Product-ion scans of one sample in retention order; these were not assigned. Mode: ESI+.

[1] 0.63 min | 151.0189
<68.9816, 100>
<110.0100, 53>
<128.0191, 32>
<86.9937, 31>
<82.0125, 24>
<66.0181, 23>
<111.0092, 17>
<69.9833, 16>
<112.0053, 11>
<96.9908, 10>

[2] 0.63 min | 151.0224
<68.9814, 100>
<110.0087, 41>
<128.0198, 21>
<82.0130, 19>
<66.0192, 18>
<86.9940, 17>
<69.9819, 11>
<70.9801, 11>
<112.0054, 7>
<111.0104, 7>

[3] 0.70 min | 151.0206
<68.9820, 100>
<110.0087, 45>
<66.0184, 28>
<128.0201, 24>
<86.9927, 23>
<82.0141, 16>
<70.9796, 11>
<69.9833, 10>
<67.0192, 6>
<87.9924, 5>

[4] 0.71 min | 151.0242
<68.9815, 100>
<110.0080, 51>
<86.9919, 29>
<82.0137, 27>
<128.0192, 25>
<66.0191, 23>
<70.9778, 12>
<69.9828, 11>
<96.9882, 10>
<111.0121, 7>

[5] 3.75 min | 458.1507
<145.0491, 100>
<85.0283, 71>
<296.1127, 67>
<163.0565, 36>
<127.0393, 30>
<297.1140, 21>
<97.0307, 10>
<91.0392, 9>
<115.0394, 9>
<109.0253, 9>

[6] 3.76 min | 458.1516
<85.0271, 100>
<145.0487, 92>
<296.1136, 86>
<127.0389, 58>
<163.0569, 40>
<158.0598, 19>
<297.1165, 15>
<97.0263, 15>
<91.0379, 12>
<134.0590, 9>

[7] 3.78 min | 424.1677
<167.0684, 100>
<149.0600, 35>
<168.0755, 12>
<121.0625, 8>
<93.0709, 6>
<150.0571, 4>
<227.1509, 4>
<140.0805, 3>

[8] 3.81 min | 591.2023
<163.0601, 100>
<145.0492, 76>
<85.0277, 36>
<127.0387, 20>
<325.1095, 18>
<296.1073, 8>
<164.0662, 5>
<97.0316, 5>
<146.0537, 5>
<91.0389, 4>

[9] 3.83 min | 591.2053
<163.0589, 100>
<145.0487, 91>
<85.0283, 38>
<127.0379, 19>
<325.1143, 14>
<296.1063, 11>
<91.0380, 9>
<97.0272, 6>
<164.0604, 5>
<146.0535, 4>

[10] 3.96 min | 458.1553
<145.0477, 100>
<85.0271, 99>
<296.1125, 66>
<127.0399, 36>
<163.0614, 36>
<146.0527, 18>
<297.1113, 16>
<109.0285, 15>
<91.0382, 12>
<158.0628, 12>

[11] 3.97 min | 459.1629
<145.0488, 100>
<85.0273, 98>
<163.0594, 79>
<296.1111, 71>
<127.0394, 30>
<297.1150, 21>
<91.0383, 13>
<115.0368, 13>
<97.0300, 13>
<69.0337, 12>

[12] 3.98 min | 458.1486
<296.1123, 100>
<85.0278, 79>
<145.0511, 69>
<163.0592, 65>
<127.0399, 34>
<91.0370, 32>
<97.0282, 19>
<297.1147, 18>
<158.0568, 15>
<99.0523, 13>

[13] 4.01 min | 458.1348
<85.0272, 100>
<145.0490, 85>
<296.1155, 43>
<163.0593, 42>
<127.0387, 34>
<91.0405, 16>
<158.0594, 13>
<146.0544, 11>
<97.0294, 11>
<99.0448, 11>

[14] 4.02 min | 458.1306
<85.0269, 100>
<145.0495, 92>
<296.1136, 81>
<163.0603, 51>
<127.0400, 29>
<97.0298, 22>
<91.0392, 18>
<158.0551, 12>
<134.0560, 12>
<297.1162, 11>

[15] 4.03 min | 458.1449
<145.0482, 100>
<85.0279, 91>
<296.1159, 87>
<163.0582, 51>
<127.0378, 39>
<297.1162, 21>
<91.0398, 17>
<158.0610, 17>
<146.0521, 14>
<134.0573, 12>

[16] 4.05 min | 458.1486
<85.0277, 100>
<145.0482, 89>
<296.1106, 79>
<163.0598, 52>
<127.0389, 33>
<97.0274, 14>
<158.0601, 13>
<91.0405, 10>
<176.0707, 8>
<278.1033, 8>

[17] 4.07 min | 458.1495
<296.1119, 100>
<145.0481, 87>
<85.0277, 80>
<163.0588, 46>
<127.0370, 32>
<91.0386, 20>
<97.0269, 19>
<297.1173, 18>
<69.0312, 16>
<158.0586, 12>

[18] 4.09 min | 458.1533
<145.0489, 100>
<85.0283, 79>
<296.1132, 74>
<127.0370, 44>
<163.0591, 41>
<158.0610, 18>
<97.0283, 16>
<91.0381, 15>
<297.1163, 12>
<69.0335, 9>

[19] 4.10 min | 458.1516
<85.0274, 100>
<145.0483, 96>
<296.1120, 88>
<163.0592, 48>
<127.0369, 45>
<158.0571, 20>
<91.0370, 14>
<97.0283, 13>
<297.1170, 12>
<134.0612, 8>

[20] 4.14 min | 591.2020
<163.0603, 100>
<145.0492, 94>
<85.0276, 36>
<325.1111, 15>
<127.0386, 13>
<296.1122, 7>
<164.0617, 5>
<97.0292, 5>
<91.0391, 5>
<146.0534, 5>

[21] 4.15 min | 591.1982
<163.0596, 100>
<145.0490, 81>
<85.0280, 27>
<325.1129, 17>
<127.0390, 15>
<97.0276, 6>
<91.0388, 6>
<296.1161, 6>
<164.0637, 5>
<146.0548, 4>

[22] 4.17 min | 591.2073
<163.0603, 100>
<145.0493, 73>
<85.0277, 39>
<127.0401, 15>
<325.1126, 14>
<164.0648, 7>
<296.1123, 6>
<91.0390, 6>
<146.0528, 6>
<97.0287, 5>

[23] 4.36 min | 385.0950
<137.0592, 100>
<85.0255, 14>
<127.0357, 13>
<159.0276, 9>
<163.0665, 6>
<163.0364, 5>
<121.1260, 5>
<97.0270, 5>
<69.0313, 4>
<129.0181, 4>

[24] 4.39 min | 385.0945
<137.0586, 100>
<127.0382, 25>
<138.0633, 20>
<85.0257, 11>
<163.0384, 10>
<109.0279, 9>
<159.0248, 8>
<105.0242, 8>
<123.1073, 5>
<189.1254, 5>

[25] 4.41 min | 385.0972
<137.0589, 100>
<127.0358, 13>
<85.0264, 11>
<145.0511, 9>
<138.0624, 8>
<163.0373, 7>
<105.0166, 6>
<97.0296, 6>
<109.0275, 6>
<159.0263, 5>

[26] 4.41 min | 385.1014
<137.0589, 100>
<138.0592, 14>
<85.0285, 11>
<127.0391, 10>
<109.0255, 10>
<159.0315, 6>
<145.0458, 6>
<97.0263, 5>
<207.0612, 5>
<99.0450, 4>

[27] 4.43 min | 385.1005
<137.0586, 100>
<127.0390, 15>
<85.0261, 12>
<138.0653, 10>
<163.0374, 9>
<105.0193, 6>
<99.0441, 6>
<109.0310, 6>
<159.0258, 6>
<145.0480, 5>

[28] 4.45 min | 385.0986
<137.0595, 100>
<127.0386, 15>
<138.0623, 15>
<85.0275, 15>
<159.0240, 9>
<145.0451, 6>
<105.0205, 6>
<109.0247, 5>
<87.0075, 4>
<97.0303, 4>

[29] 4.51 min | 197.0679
<81.0687, 100>
<105.0690, 45>
<133.0627, 34>
<79.0544, 28>
<77.0374, 10>
<105.0425, 9>
<103.0492, 9>
<123.0803, 7>
<93.0661, 7>
<131.0558, 7>

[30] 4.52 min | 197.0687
<81.0688, 100>
<105.0695, 42>
<79.0546, 24>
<133.0676, 21>
<93.0699, 16>
<104.0603, 11>
<77.0361, 10>
<109.0632, 9>
<103.0525, 9>
<121.0594, 8>

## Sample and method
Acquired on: micrOTOF-Q II
Run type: pooled QC
Project: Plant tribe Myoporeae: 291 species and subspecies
